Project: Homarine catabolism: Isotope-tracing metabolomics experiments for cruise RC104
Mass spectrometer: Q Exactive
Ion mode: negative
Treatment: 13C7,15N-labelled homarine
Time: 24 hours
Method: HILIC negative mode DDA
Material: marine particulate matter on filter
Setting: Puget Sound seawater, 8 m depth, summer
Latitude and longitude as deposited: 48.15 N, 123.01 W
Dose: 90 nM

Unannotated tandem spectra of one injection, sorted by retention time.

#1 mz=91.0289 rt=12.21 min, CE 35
91.029	100
74.990	65
50.002	27
59.966	8

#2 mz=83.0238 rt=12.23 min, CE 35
83.024	100
65.013	1
81.033	1
68.000	1
56.000	1

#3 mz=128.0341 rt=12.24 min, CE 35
128.034	100
69.325	4
94.606	3
61.238	3
66.551	3
69.290	3
116.814	3
60.414	3
63.495	3
99.603	3
50.236	3
58.479	2

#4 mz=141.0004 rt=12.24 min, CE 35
74.993	100
141.001	12
63.961	11
114.009	3
99.055	2
133.918	2
135.148	2
94.132	2
51.931	2

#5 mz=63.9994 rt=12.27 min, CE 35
63.991	100
63.999	17
63.961	3

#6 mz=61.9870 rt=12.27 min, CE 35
61.987	100
61.995	17

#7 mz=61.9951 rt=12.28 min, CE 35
61.987	100
61.995	16

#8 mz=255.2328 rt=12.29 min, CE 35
255.233	100
220.004	2
78.958	1
178.959	1

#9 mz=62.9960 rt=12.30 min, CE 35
62.996	100

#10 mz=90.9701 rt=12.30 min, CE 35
90.970	100
74.990	10
50.002	4
59.966	1
64.018	1

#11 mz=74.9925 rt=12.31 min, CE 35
74.993	100
59.966	3
72.992	1

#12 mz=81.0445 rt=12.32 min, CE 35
81.045	100
65.013	18
64.018	4
78.958	2

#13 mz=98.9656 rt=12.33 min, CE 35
88.118	100
60.992	97
69.930	89
82.953	86
79.892	85
73.042	84
73.099	83
93.044	81
86.118	81
73.104	78

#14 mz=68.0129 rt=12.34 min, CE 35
68.013	100
50.002	36
65.997	3
53.019	1

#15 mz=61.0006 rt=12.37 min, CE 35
60.992	100

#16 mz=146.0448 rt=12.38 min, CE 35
102.055	100
128.034	49
146.045	33

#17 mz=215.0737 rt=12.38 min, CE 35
215.074	100
78.958	57
141.008	23
141.014	23
66.965	19
140.011	15
152.995	13
149.116	13
65.957	10
147.100	8
144.000	6
144.008	4
153.998	4
93.053	4
142.996	3
138.039	3
92.049	2
159.011	2
148.961	2
139.042	2
158.007	1

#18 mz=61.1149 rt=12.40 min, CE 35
60.992	100

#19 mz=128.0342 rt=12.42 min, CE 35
128.034	100
82.029	3
84.044	2
70.078	1
79.956	1
55.958	1

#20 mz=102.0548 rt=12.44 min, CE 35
102.055	100
73.028	3
87.956	1
54.910	1

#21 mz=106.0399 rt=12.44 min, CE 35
106.040	100
65.013	15
64.018	11
59.995	4
103.919	1
102.922	1
68.911	1
71.959	1
83.008	1

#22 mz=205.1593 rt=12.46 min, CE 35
205.159	100
177.018	1
90.970	1

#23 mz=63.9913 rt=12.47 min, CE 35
63.991	100
51.006	1

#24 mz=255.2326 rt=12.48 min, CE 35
255.233	100
220.011	2
179.961	1

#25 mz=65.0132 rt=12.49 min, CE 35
65.013	100
64.005	2
64.969	1

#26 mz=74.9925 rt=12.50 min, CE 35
74.993	100
59.966	3
72.992	1

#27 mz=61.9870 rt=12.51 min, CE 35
61.987	100
61.995	16

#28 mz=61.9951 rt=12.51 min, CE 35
61.987	100
61.995	19

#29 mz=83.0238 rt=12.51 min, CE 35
83.024	100
65.013	1
68.000	1
51.049	1

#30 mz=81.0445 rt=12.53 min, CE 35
81.045	100
65.013	18
78.958	17
64.018	5
62.963	1

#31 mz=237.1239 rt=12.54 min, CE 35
237.124	100
152.059	13
78.958	8
193.134	6
61.987	6
107.065	4
134.048	4
148.139	3
195.946	3
57.077	3
79.098	3
171.124	3
60.078	3
62.038	2
50.995	2
72.017	2
72.918	2

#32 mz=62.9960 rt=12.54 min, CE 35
62.996	100

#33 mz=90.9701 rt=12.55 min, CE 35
90.970	100
74.990	9
50.002	3
59.966	1
64.912	1
73.923	1

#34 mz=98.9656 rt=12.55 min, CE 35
82.953	100
71.013	85
83.050	81
97.048	75
65.926	69

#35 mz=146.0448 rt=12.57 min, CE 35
102.055	100
128.034	50
146.045	31

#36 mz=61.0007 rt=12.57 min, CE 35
60.992	100

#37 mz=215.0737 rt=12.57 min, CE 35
215.074	100
66.965	21
149.116	12
78.958	12
65.957	11
147.100	8
144.000	5
141.008	5
141.014	5
144.008	5
148.961	4
142.996	4
93.053	4
140.011	3
138.039	3
159.011	3
92.049	3
152.995	2
139.042	1
158.008	1
174.940	1
153.999	1

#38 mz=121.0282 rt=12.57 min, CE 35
121.028	100
94.992	40
93.033	28
65.997	24
65.013	14
78.958	11
64.082	10

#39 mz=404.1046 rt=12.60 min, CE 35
61.987	100

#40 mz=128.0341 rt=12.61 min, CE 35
128.034	100
82.029	3
79.956	1
107.013	1
67.020	1
88.068	1
84.044	1
82.970	1
125.146	1
66.962	1

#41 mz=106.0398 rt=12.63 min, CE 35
106.040	100
65.013	15
64.018	10
59.995	2
103.919	1

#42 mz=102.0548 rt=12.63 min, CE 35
102.055	100
73.028	13
61.987	4
50.008	2
59.910	1

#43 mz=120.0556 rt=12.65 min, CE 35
120.056	100
65.013	4
61.987	3
94.992	2
79.029	2
66.009	2
65.997	2
64.979	2

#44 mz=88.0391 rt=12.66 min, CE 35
88.039	100
79.178	5
66.397	5
79.185	4
75.744	4
79.188	4
54.463	4
72.353	4
58.455	4
51.882	4
51.809	4
69.555	4
52.904	4
72.470	3

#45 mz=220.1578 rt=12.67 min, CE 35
185.934	100
59.013	97
166.923	92
101.023	89
105.021	80

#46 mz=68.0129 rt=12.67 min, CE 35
68.013	100
50.002	36
65.997	3
61.770	1
57.326	1

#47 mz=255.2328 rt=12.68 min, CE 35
255.233	100
148.961	1
78.958	1
96.968	1

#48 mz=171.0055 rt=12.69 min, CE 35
78.958	100
171.006	15
96.968	5
65.013	3
144.056	3

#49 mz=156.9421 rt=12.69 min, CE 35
90.970	100
93.053	13
156.942	5
130.040	5
92.049	3
74.993	2

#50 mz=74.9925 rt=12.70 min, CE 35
74.993	100
59.966	2
72.992	1

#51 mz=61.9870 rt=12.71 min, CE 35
61.987	100
61.995	20

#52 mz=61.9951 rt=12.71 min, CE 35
61.987	100
61.995	19

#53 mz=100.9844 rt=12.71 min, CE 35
56.995	100
74.993	94
58.029	88
60.992	50
93.862	28

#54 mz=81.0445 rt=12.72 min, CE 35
81.045	100
78.958	32
65.013	18
64.018	4
62.963	1

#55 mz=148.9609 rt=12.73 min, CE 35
148.961	100
74.993	55
106.040	6
105.065	5
121.051	3
131.044	2
133.135	2
60.998	2
71.963	2
71.989	2
72.099	2

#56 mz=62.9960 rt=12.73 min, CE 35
62.996	100

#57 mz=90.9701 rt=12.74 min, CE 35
90.970	100
74.990	9
50.002	4
59.966	1
52.913	1

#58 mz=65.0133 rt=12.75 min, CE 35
65.013	100
64.005	2
64.969	1

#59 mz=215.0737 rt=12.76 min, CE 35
215.074	100
66.965	23
148.961	16
149.116	13
65.957	10
147.100	8
144.008	5
144.000	5
93.053	5
78.958	5
142.996	4
174.940	4
159.011	3
138.039	3
192.951	3
188.954	2
92.049	2
139.042	2
158.008	2
74.993	1
200.954	1
172.004	1

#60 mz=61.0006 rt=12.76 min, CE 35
60.992	100

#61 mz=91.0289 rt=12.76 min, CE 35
91.029	100
74.990	62
50.002	25
56.923	6
83.871	5
75.961	5
72.914	5
69.962	5
59.966	5

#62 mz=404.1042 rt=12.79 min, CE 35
61.987	100

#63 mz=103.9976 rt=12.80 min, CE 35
60.008	100
74.024	20
72.463	15
75.683	14
72.441	12
79.172	12
73.731	12
64.546	11
